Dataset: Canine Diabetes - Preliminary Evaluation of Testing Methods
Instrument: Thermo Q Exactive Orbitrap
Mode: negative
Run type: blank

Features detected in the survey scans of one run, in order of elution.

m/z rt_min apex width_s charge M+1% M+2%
816.5258 14.78 4.7e4 15 - - -
159.0311 14.78 3.1e4 6 - - -
225.0892 14.78 2.8e4 3 - - -
115.0304 14.78 2.5e4 2 - - -
174.0423 14.78 2.5e4 2 - - -
901.5054 14.78 2.3e4 8 - - -
112.9987 14.79 5.8e4 3 - - -
155.0363 14.80 5.6e4 4 - - -
182.0473 14.80 3.3e4 1 - - -
196.0628 14.80 3.0e4 1 - - -
174.0784 14.80 2.8e4 1 - - -
183.0674 14.80 2.5e4 4 - - -
167.0365 14.80 2.5e4 4 - - -
210.0785 14.80 2.5e4 1 - - -
237.0891 14.80 2.2e4 2 - - -
81.0453 14.80 2.1e4 2 - - -
162.0780 14.80 2.1e4 2 - - -
123.0315 14.80 2.0e4 2 - - -
128.0254 14.80 1.9e4 2 - - -
141.0207 14.80 5.4e4 1 - - -
187.0624 14.80 4.8e4 1 - - -
118.0045 14.80 3.9e4 1 - - -
850.5611 14.80 2.8e4 3 - - -
156.0315 14.80 2.6e4 1 - - -
130.0286 14.80 2.4e4 1 - - -
211.0737 14.80 2.3e4 2 - - -
174.0672 14.80 2.1e4 1 - - -
240.0597 14.81 7.1e4 2 - - -
175.8871 14.81 2.4e4 1 - - -
169.8340 14.81 1.0e5 139 - - -
241.0561 14.81 5.0e4 2 - - -
223.0276 14.81 4.0e4 3 - - -
162.8424 14.81 2.7e4 6 - - -
285.0649 14.81 2.1e4 2 - - -
165.0408 14.81 1.2e5 4 - - -
507.1217 14.81 3.9e4 2 1 49 -
166.8355 14.81 1.9e4 2 - - -
818.5366 14.82 2.8e4 7 - - -
842.5483 14.83 3.3e4 14 - - -
834.6145 14.83 2.9e4 4 - - -
824.5461 14.83 3.3e4 11 - - -
345.1857 14.84 4.2e4 2 - - -
875.4916 14.84 2.6e4 11 - - -
311.2013 14.84 2.3e4 1 - - -
158.0359 14.84 2.0e4 6 - - -
187.0624 14.84 5.8e4 2 - - -
112.0516 14.84 4.1e4 1 - - -
141.0207 14.84 4.1e4 2 - - -
183.0673 14.84 3.9e4 2 - - -
185.0828 14.84 3.5e4 1 - - -
156.0314 14.84 2.9e4 1 - - -
115.0303 14.84 2.7e4 2 - - -
93.0203 14.84 2.7e4 2 - - -
159.0419 14.84 2.3e4 2 - - -
158.0723 14.84 2.2e4 3 - - -
182.0567 14.84 2.2e4 1 - - -
112.0405 14.84 1.9e4 2 - - -
904.5355 14.84 2.3e4 3 - - -
112.9987 14.85 5.0e4 1 - - -
210.8210 14.86 2.8e4 9 - - -
299.2589 14.87 2.6e4 3 - - -
339.1995 14.87 5.7e4 18 - - -
135.0200 14.87 2.9e4 3 - - -
195.9056 14.87 2.5e4 3 - - -
193.0728 14.88 2.4e4 2 - - -
129.0307 14.88 2.0e4 4 - - -
127.8972 14.88 1.9e4 4 - - -
141.0669 14.88 3.0e4 5 - - -
773.5818 14.88 2.3e4 1 - - -
112.9986 14.89 5.5e4 3 - - -
225.0893 14.89 2.8e4 5 - - -
216.0890 14.89 2.3e4 5 - - -
180.9235 14.89 1.9e4 3 - - -
93.0093 14.90 6.2e4 2 - - -
108.0566 14.90 4.2e4 2 - - -
94.0406 14.90 3.1e4 2 - - -
191.0936 14.90 2.9e4 2 - - -
204.0890 14.90 2.5e4 2 - - -
164.0657 14.90 2.5e4 2 - - -
174.0784 14.90 3.2e4 3 - - -
144.0315 14.90 2.6e4 5 - - -
128.0253 14.90 2.3e4 3 - - -
167.0362 14.91 3.0e4 1 - - -
174.0421 14.91 2.8e4 1 - - -
196.0627 14.91 2.7e4 3 - - -
134.0554 14.91 1.9e4 3 - - -
193.9324 14.92 2.9e4 4 - - -
171.9319 14.92 2.0e4 4 - - -
212.0941 14.92 1.9e4 5 - - -
900.5004 14.92 5.0e4 67 - - -
130.9364 14.92 2.2e4 2 - - -
93.0095 14.93 8.4e4 1 - - -
108.0566 14.93 4.7e4 1 - - -
112.0516 14.93 4.1e4 3 - - -
201.0779 14.93 2.4e4 3 - - -
174.0671 14.93 2.2e4 2 - - -
188.0941 14.93 2.1e4 2 - - -
176.0578 14.93 2.5e4 1 - - -
81.0453 14.93 2.2e4 1 - - -
130.0285 14.93 2.2e4 4 - - -
845.5623 14.94 2.1e4 1 - - -
800.5460 14.95 2.3e4 1 - - -
297.2429 14.95 3.4e4 2 - - -
219.8536 14.95 3.4e4 9 - - -
249.1495 14.96 5.3e4 3 - - -
112.9986 14.96 6.1e4 8 - - -
200.8589 14.96 2.9e4 8 - - -
119.9241 14.96 2.5e4 4 - - -
90.9812 14.97 3.1e4 1 - - -
111.0393 14.97 1.9e4 3 - - -
197.8078 14.98 6.2e4 7 - - -
178.8421 14.98 1.9e4 5 - - -
195.8108 14.98 5.4e4 6 - - -
199.8049 14.98 3.3e4 4 - - -
126.0670 14.98 2.1e4 2 - - -
93.0091 14.99 4.6e4 2 - - -
120.0440 14.99 2.7e4 2 - - -
189.0415 14.99 2.5e4 1 - - -
146.0550 14.99 3.8e4 3 - - -
199.0737 14.99 2.8e4 4 - - -
169.8635 14.99 2.4e4 5 - - -
229.0841 14.99 2.0e4 5 - - -
146.0723 15.00 3.9e4 3 - - -
168.0777 15.00 2.9e4 2 - - -
158.0723 15.00 2.6e4 1 - - -
118.0046 15.00 2.6e4 7 - - -
211.0736 15.00 2.2e4 2 - - -
185.0829 15.00 2.6e4 5 - - -
110.0440 15.00 2.5e4 7 - - -
174.0784 15.01 5.0e4 3 - - -
196.0627 15.01 4.9e4 2 - - -
158.9406 15.01 3.9e4 6 - - -
117.0458 15.01 2.9e4 4 - - -
205.0729 15.01 2.4e4 4 - - -
174.0670 15.01 2.4e4 4 - - -
223.0736 15.01 2.0e4 2 - - -
179.9026 15.01 1.9e4 3 - - -
203.0575 15.01 1.9e4 3 - - -
925.5093 15.01 4.1e4 35 - - -
115.0303 15.01 2.8e4 4 - - -
196.0250 15.01 2.8e4 4 - - -
902.5175 15.01 2.6e4 2 - - -
876.4998 15.01 2.3e4 2 - - -
116.9633 15.02 9.9e4 4 - - -
839.5992 15.04 2.1e4 2 - - -
269.1311 15.05 2.5e4 5 - - -
903.5194 15.05 2.3e4 2 - - -
172.8707 15.05 2.2e4 3 - - -
776.5455 15.05 2.0e4 4 - - -
875.5657 15.06 3.4e4 20 - - -
841.5820 15.06 2.0e4 2 - - -
250.1446 15.06 1.9e4 1 - - -
921.5676 15.07 2.1e4 2 - - -
297.2431 15.08 3.8e4 3 - - -
895.5514 15.08 3.6e4 15 - - -
924.5065 15.08 6.2e4 77 - - -
843.5504 15.08 2.1e4 2 - - -
271.2277 15.09 8.7e4 3 1 10 -
874.5622 15.09 5.6e4 26 - - -
137.9864 15.09 2.4e4 2 - - -
299.2589 15.09 2.0e4 3 - - -
112.9986 15.09 5.5e4 3 - - -
250.8872 15.09 2.0e4 3 - - -
165.9349 15.09 3.1e4 5 - - -
165.9060 15.09 2.1e4 2 - - -
845.5631 15.09 2.0e4 3 - - -
838.5967 15.10 4.4e4 20 - - -
132.0205 15.10 5.0e4 3 - - -
130.0284 15.10 3.2e4 1 - - -
117.0288 15.10 2.9e4 2 - - -
135.0564 15.10 2.9e4 3 - - -
132.0319 15.10 2.8e4 2 - - -
119.0487 15.10 2.7e4 4 - - -
119.0612 15.10 2.7e4 3 - - -
135.0201 15.10 2.6e4 4 - - -
144.0443 15.10 2.6e4 2 - - -
123.0315 15.10 2.5e4 2 - - -
177.0418 15.10 2.5e4 4 - - -
121.0599 15.10 2.4e4 2 - - -
164.0827 15.10 2.1e4 2 - - -
120.0440 15.10 2.1e4 1 - - -
185.0465 15.10 2.0e4 2 - - -
176.0463 15.10 2.0e4 1 - - -
200.0940 15.11 4.0e4 2 - - -
200.0578 15.11 3.3e4 2 - - -
133.0599 15.11 3.2e4 2 - - -
167.0363 15.11 2.9e4 3 - - -
204.0889 15.11 2.6e4 6 - - -
252.0999 15.11 2.3e4 2 - - -
184.0716 15.11 2.2e4 1 - - -
128.0253 15.11 2.2e4 2 - - -
106.0696 15.11 2.1e4 2 - - -
293.1764 15.11 2.1e4 2 - - -
223.0736 15.11 2.0e4 5 - - -
164.8389 15.11 3.8e4 38 - - -
844.5574 15.11 3.7e4 30 - - -
93.0202 15.11 2.9e4 1 - - -
162.0782 15.11 2.3e4 1 - - -
221.9029 15.11 2.1e4 3 - - -
185.0829 15.12 3.0e4 2 - - -
